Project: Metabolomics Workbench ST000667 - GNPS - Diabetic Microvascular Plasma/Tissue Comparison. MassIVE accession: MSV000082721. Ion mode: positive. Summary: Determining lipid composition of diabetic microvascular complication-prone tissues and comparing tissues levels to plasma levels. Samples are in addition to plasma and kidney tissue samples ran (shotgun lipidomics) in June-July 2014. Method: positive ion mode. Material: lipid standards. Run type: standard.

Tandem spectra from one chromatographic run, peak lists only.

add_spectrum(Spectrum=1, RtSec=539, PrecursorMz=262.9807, ms2=[(262.982,100),(195.036,56),(104.992,49),(101.009,34),(116.968,31),(143.055,27),(203.075,27),(143.021,21),(203.114,20),(249.910,16),(161.066,14),(239.905,14),(82.999,11),(120.981,11)])

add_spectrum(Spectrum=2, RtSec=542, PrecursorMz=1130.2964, ms2=[(1130.290,100),(371.100,16),(355.068,11),(445.118,11),(429.086,7),(341.017,3),(281.050,2),(519.135,2),(503.105,2),(266.999,1),(297.083,1),(415.035,1),(223.063,1)])

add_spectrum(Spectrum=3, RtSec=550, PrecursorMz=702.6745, ms2=[(702.674,100),(59.062,24),(627.010,14),(604.526,11),(450.974,10),(626.982,9),(582.871,6),(582.534,6),(642.748,5),(564.779,5),(642.348,5),(582.551,5),(364.356,5),(355.073,4)])

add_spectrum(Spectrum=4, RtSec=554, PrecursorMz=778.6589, ms2=[(743.620,100),(778.658,84),(761.631,26),(473.328,21),(491.339,14),(221.048,14),(237.042,9),(725.610,6),(731.582,4),(461.292,4),(489.326,3),(760.642,3),(479.303,3),(713.576,3)])

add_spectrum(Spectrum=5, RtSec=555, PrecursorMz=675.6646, ms2=[(640.626,100),(360.351,92),(675.663,21),(658.637,5)])

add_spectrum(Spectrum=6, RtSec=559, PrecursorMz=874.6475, ms2=[(680.619,100),(874.646,75),(217.018,48)])

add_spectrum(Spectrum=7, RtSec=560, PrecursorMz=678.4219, ms2=[(643.636,100),(642.635,40),(362.357,9),(361.354,9),(641.635,5),(360.352,4),(363.360,4),(661.651,2)])

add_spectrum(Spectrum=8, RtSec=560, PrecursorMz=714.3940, ms2=[(697.540,100),(441.325,80),(195.035,35),(394.038,25),(59.060,10)])

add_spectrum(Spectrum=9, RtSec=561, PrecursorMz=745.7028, ms2=[(745.705,100),(685.644,25),(88.077,19),(680.626,14),(679.613,13),(685.429,12),(680.596,9),(640.635,9),(640.646,3),(327.289,1),(88.103,1)])

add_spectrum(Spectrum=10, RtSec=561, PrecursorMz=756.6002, ms2=[(756.605,100),(696.583,33),(337.240,14),(355.250,4),(714.595,2),(397.286,1),(754.183,1),(416.309,1),(636.537,1),(640.624,1)])

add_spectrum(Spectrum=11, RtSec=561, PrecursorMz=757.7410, ms2=[(757.744,100),(697.588,64),(100.113,28),(337.240,19),(338.245,16),(355.254,8),(356.252,4),(715.604,4),(697.629,3),(417.326,2),(696.580,2),(696.601,2),(415.301,2),(755.194,1)])

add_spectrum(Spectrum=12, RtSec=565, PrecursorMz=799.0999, ms2=[(411.045,100),(217.018,53),(605.073,35),(799.101,22),(587.062,3),(393.032,3)])

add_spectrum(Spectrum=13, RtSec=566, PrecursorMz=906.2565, ms2=[(906.256,100),(429.088,26),(355.070,18),(341.017,6),(281.050,5),(221.084,5),(503.106,3),(889.232,2),(295.102,2),(415.037,2),(651.141,1),(207.032,1),(577.127,1),(359.029,1)])

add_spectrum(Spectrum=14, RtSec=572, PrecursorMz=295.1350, ms2=[(237.083,100),(195.035,78),(116.968,51),(134.978,7),(152.990,3),(295.139,2)])

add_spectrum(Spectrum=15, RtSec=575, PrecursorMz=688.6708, ms2=[(688.670,100),(59.063,9),(671.483,6),(653.403,4),(637.374,3),(494.568,2),(483.353,2),(415.239,1),(653.447,1),(133.085,1),(415.215,1),(397.222,1)])

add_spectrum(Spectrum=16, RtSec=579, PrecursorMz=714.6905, ms2=[(714.683,100),(59.063,13),(551.499,4),(441.320,2),(628.984,2),(654.276,2),(632.561,2),(610.805,2),(697.559,1),(679.646,1),(393.039,1),(537.503,1),(592.750,1),(592.853,1)])

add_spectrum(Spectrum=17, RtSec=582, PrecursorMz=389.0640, ms2=[(195.036,100),(116.968,26),(371.053,21),(389.063,9),(134.978,4),(315.013,2)])

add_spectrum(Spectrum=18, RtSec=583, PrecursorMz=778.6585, ms2=[(743.617,100),(778.658,76),(761.631,23),(473.326,18),(491.340,15),(221.048,13),(237.043,7),(725.613,6),(731.585,5),(461.294,5),(760.649,4),(479.302,4),(489.320,3),(507.339,3)])

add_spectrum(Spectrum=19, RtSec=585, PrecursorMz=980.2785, ms2=[(980.274,100),(429.088,14),(503.106,12),(355.069,9),(281.051,7),(341.017,3),(221.083,3),(415.035,2),(963.248,2),(295.102,2),(299.061,1),(369.122,1),(977.126,1),(207.031,1)])

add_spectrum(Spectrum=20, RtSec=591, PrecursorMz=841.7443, ms2=[(841.737,100),(764.501,64),(776.546,50),(355.068,36),(371.105,34),(794.549,26),(445.117,19),(763.518,18),(429.091,17),(341.023,15),(737.442,13),(759.638,12),(281.049,11),(824.448,11)])

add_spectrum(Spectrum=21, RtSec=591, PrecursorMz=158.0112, ms2=[(98.977,100),(98.987,26),(98.961,16),(54.989,16),(80.977,16),(158.014,16),(139.968,15),(57.937,14),(116.974,13),(97.961,10),(57.947,9),(71.958,6),(141.087,6),(56.968,6)])

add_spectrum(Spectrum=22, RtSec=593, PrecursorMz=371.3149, ms2=[(195.036,100),(116.967,50),(329.009,32),(311.000,31),(59.063,29),(268.951,21),(288.947,18),(129.054,12),(224.977,10),(371.311,10),(293.006,10),(104.991,7),(134.979,7),(130.966,6)])

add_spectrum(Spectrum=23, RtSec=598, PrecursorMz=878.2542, ms2=[(878.251,100),(355.071,89),(371.102,79),(429.090,31),(281.052,29),(445.121,28),(341.020,22),(297.081,15),(266.999,13),(223.066,12),(359.029,11),(503.111,10),(285.011,9),(207.029,6)])

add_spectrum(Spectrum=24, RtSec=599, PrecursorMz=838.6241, ms2=[(838.622,100),(761.504,33),(773.538,32),(791.556,17),(627.007,8),(803.590,5),(521.261,4),(809.553,2),(778.392,2),(821.430,2),(835.962,2),(821.616,2),(821.016,2),(773.602,2)])

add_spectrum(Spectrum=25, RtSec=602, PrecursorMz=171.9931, ms2=[(130.966,100),(158.972,48),(62.930,40),(171.993,31),(148.975,31)])

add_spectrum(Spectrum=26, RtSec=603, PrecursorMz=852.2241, ms2=[(852.227,100),(548.768,32),(547.765,31),(816.656,20),(611.872,13),(612.873,8),(834.676,7),(549.775,7),(817.642,7),(819.635,6),(834.649,6),(613.887,5),(817.669,5),(800.624,5)])

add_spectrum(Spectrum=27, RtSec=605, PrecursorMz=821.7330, ms2=[(821.738,100),(550.493,8),(804.693,8),(59.062,7),(761.411,6),(744.616,6),(549.490,5),(576.501,5),(761.509,4),(717.815,2),(627.999,2),(549.474,2),(761.650,2),(575.493,2)])

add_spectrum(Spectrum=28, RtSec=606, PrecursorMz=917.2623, ms2=[(917.263,100),(371.101,34),(355.068,33),(356.070,21),(372.100,17),(357.068,16),(429.090,15),(445.120,14),(373.097,14),(281.054,13),(446.120,9),(341.018,9),(447.117,9),(430.087,8)])

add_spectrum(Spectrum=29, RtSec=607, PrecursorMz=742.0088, ms2=[(742.006,100),(577.850,25),(659.929,11),(576.844,1),(706.668,1),(739.622,1)])

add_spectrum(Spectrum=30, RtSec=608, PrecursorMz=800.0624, ms2=[(800.058,100),(411.047,13),(412.049,12),(217.017,11),(59.062,8),(742.001,7),(606.069,5),(218.023,4),(605.074,3),(606.097,2),(635.961,1),(571.460,1),(545.453,1),(577.848,1)])

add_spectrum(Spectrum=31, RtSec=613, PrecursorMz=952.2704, ms2=[(952.274,100),(355.071,52),(371.101,50),(445.120,26),(429.087,25),(281.052,14),(341.016,13),(503.111,8),(297.082,7),(223.062,5),(266.998,4),(519.145,4),(845.544,3),(299.057,2)])

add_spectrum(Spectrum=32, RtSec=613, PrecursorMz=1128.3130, ms2=[(1128.314,100),(429.088,12),(355.069,10),(503.107,4),(281.049,3),(1111.289,3),(221.084,2),(341.017,2),(295.102,1),(577.125,1),(415.037,1),(369.121,1),(651.148,1),(299.062,1)])

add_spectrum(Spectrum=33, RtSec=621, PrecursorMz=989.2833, ms2=[(989.282,100),(907.275,72),(371.103,26),(355.069,21),(445.121,18),(429.087,15),(341.018,9),(281.052,8),(904.259,3),(519.141,3),(503.092,2),(359.025,2),(953.967,2),(986.142,2)])

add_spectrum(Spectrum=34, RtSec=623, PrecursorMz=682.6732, ms2=[(409.402,100),(665.457,60),(563.574,60),(381.369,17),(609.394,13),(395.390,10),(553.330,9),(353.339,9),(552.331,6),(665.640,6),(497.266,5),(367.356,5),(577.584,5),(423.421,5)])

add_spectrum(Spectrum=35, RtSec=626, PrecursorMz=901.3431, ms2=[(596.856,100),(597.860,55),(612.884,51),(613.889,26),(595.849,6),(598.868,4)])

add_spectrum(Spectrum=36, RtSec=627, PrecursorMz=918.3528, ms2=[(918.346,100),(613.888,98),(614.896,19),(612.883,19),(611.906,3),(915.393,3)])

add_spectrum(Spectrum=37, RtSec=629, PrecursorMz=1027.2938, ms2=[(921.294,100),(613.891,93),(967.303,61),(614.891,39),(355.066,34),(925.321,33),(371.100,30),(923.295,28),(1007.309,27),(924.316,24),(445.115,22),(429.091,19),(615.891,18),(612.877,17)])

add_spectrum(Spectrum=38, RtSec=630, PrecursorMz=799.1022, ms2=[(411.046,100),(217.018,53),(605.076,27),(799.099,14),(393.030,2)])

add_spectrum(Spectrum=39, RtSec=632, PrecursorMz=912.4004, ms2=[(608.859,100),(609.864,89),(607.851,84),(610.870,69),(611.875,47),(612.883,30),(613.891,12),(606.845,7)])

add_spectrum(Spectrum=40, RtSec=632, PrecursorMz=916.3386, ms2=[(916.334,100),(611.877,75),(612.883,73),(613.890,40),(610.871,13),(614.894,6),(913.390,2)])

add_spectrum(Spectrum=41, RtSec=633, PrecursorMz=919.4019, ms2=[(614.893,100),(613.889,77),(615.899,13),(612.885,10),(916.394,3)])

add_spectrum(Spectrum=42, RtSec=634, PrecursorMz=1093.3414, ms2=[(1093.340,100),(195.035,63),(923.295,11),(1027.829,10),(196.037,7),(923.340,7),(997.785,7),(997.751,4),(911.597,4),(371.114,3),(116.966,3),(355.081,3),(923.268,3),(920.326,3)])

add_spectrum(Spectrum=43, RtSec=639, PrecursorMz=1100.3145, ms2=[(1100.312,100),(355.070,32),(371.101,30),(445.120,21),(429.087,20),(341.018,10),(281.051,9),(503.109,5),(297.080,4),(299.062,3),(519.132,3),(1040.270,3),(266.996,2),(221.085,2)])

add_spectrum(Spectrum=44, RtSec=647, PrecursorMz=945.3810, ms2=[(945.373,100),(641.917,14),(643.935,13),(642.925,12),(640.911,12),(610.875,8),(609.861,8),(608.857,7),(644.945,5),(611.866,5),(645.956,3),(612.900,2),(885.438,2),(833.371,1)])

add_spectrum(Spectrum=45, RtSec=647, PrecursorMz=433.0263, ms2=[(238.999,100),(433.024,58),(314.980,37),(186.990,32),(345.058,20),(239.086,14),(217.014,13),(180.993,12),(269.006,12),(116.965,12),(238.090,11),(359.059,10),(196.035,10),(312.920,9)])

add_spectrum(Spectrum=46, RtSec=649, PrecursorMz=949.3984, ms2=[(949.402,100),(644.940,31),(612.882,14),(613.892,13),(645.940,11),(889.201,4),(889.605,3),(645.969,2),(646.941,2),(643.926,2),(889.257,2),(59.064,1),(889.418,1),(845.381,1)])

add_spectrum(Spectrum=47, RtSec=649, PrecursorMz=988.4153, ms2=[(988.406,100),(907.527,25),(925.527,18),(953.614,16),(893.505,14),(928.557,9),(928.370,7),(928.452,7),(925.565,7),(821.510,7),(59.065,7),(868.793,5),(868.281,2)])

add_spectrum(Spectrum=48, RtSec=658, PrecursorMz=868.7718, ms2=[(580.535,100),(581.537,97),(579.532,53),(866.028,3),(253.252,3),(254.255,2)])

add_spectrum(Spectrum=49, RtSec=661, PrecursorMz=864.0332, ms2=[(564.509,100),(846.752,74),(744.618,59),(592.531,57),(803.867,51),(744.649,48),(828.876,42),(741.915,40),(604.557,36),(563.500,34),(563.520,34),(864.034,34),(846.123,34),(576.498,33)])

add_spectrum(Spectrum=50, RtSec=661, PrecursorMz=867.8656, ms2=[(580.537,100),(579.533,66)])

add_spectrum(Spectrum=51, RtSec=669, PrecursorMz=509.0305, ms2=[(315.008,100),(450.976,85),(509.023,63),(448.884,42),(344.981,27),(346.869,25),(347.876,25),(448.991,21),(450.996,20),(262.981,17),(284.959,15),(366.888,9),(404.964,8),(348.867,7)])

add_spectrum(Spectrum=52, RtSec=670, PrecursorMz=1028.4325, ms2=[(1028.437,100),(635.939,68),(634.932,34),(761.026,10),(636.943,6),(760.015,5),(903.344,3),(633.935,3),(903.384,2),(617.917,2)])

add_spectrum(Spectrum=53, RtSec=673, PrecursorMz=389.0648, ms2=[(195.035,100),(116.968,24),(371.054,17),(389.065,8),(134.979,4),(152.989,2)])

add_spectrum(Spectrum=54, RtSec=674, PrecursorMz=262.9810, ms2=[(262.980,100),(195.036,55),(104.993,45),(203.111,15),(101.010,15),(116.966,13),(205.016,10),(205.062,10),(162.010,9),(204.946,8),(161.064,7),(203.068,5),(143.019,4),(82.996,3)])

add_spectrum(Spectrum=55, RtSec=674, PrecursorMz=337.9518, ms2=[(252.861,100),(280.105,75),(277.958,71),(337.947,55),(195.034,51),(237.086,26),(253.016,16),(238.929,16),(59.064,16),(279.098,11),(278.954,11),(116.971,11),(202.053,5),(109.100,4)])

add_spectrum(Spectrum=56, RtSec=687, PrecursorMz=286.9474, ms2=[(286.948,100),(104.993,88),(146.907,11),(228.916,11),(246.926,11),(166.962,10),(204.966,10),(166.957,9),(165.967,7),(227.026,6),(227.037,6),(106.962,6),(185.969,6),(122.978,4)])

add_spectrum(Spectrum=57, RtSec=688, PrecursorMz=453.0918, ms2=[(259.064,100),(453.093,35),(217.018,30),(371.165,5),(269.005,5),(350.945,5),(370.946,4),(348.899,3),(393.012,2),(288.948,2),(335.057,2),(324.991,2)])

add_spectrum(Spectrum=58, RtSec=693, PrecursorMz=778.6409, ms2=[(743.625,100),(491.348,30),(473.329,24),(221.049,15),(760.644,14),(761.652,11),(761.618,10),(731.599,8),(725.621,6),(237.041,5),(479.305,4),(253.030,4),(225.006,4),(713.576,4)])

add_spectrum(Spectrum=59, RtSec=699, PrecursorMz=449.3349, ms2=[(449.340,100),(59.063,83),(388.945,47),(195.036,26),(306.936,25),(388.991,19),(344.898,18),(262.898,15),(324.951,15),(431.095,15),(366.959,14),(432.349,14),(255.094,12),(196.037,12)])

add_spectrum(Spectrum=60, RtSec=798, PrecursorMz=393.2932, ms2=[(393.298,100),(228.983,33),(333.023,33),(315.013,20),(332.959,18),(217.018,10),(149.023,10),(64.980,8),(195.035,6),(150.025,5),(272.897,4),(206.974,3),(334.994,3),(272.945,3)])
